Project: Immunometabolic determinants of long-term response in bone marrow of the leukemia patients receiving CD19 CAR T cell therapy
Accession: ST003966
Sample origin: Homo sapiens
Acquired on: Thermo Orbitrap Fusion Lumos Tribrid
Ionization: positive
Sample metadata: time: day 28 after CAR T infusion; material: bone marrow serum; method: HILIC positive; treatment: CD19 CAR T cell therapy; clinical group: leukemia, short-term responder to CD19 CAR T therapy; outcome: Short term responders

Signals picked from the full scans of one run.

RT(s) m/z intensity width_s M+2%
222 232.9982 2.6e5 60 -
222 548.3684 2.5e5 37 -
222 479.2959 2.2e5 35 -
222 506.3595 2.2e5 14 -
222 214.9875 2.0e5 27 -
222 381.1710 1.8e5 13 -
222 153.1386 1.8e5 32 -
223 579.2567 2.4e5 14 -
223 74.0059 2.2e5 26 -
223 286.0978 2.0e5 35 -
223 299.1619 1.8e5 13 -
223 519.3260 4.8e5 32 -
223 101.1073 3.3e5 19 -
223 362.1574 3.1e5 38 -
223 179.1179 2.5e5 40 -
223 192.1747 2.2e5 40 -
223 210.0090 1.9e5 32 -
224 282.0972 4.1e5 20 -
224 128.1069 4.0e5 40 -
224 446.1808 2.1e5 39 -
224 481.3120 1.9e5 25 -
224 96.0444 1.8e5 25 -
225 285.0945 9.5e5 42 -
225 244.1908 6.5e5 40 -
225 496.2971 5.6e5 38 -
225 280.1366 5.6e5 37 -
225 206.1023 5.1e5 13 -
225 264.1429 3.7e5 34 -
225 350.1575 3.5e5 34 -
225 97.0396 3.5e5 43 -
225 527.3797 2.9e5 10 -
225 543.3268 2.7e5 19 -
225 276.1957 2.5e5 13 -
225 198.1852 2.3e5 36 -
225 168.9825 2.1e5 29 -
225 135.0440 2.0e5 42 -
225 441.0787 2.0e5 13 -
225 180.1020 1.8e5 11 -
225 257.1133 2.1e6 19 -
225 178.2870 8.0e5 2 -
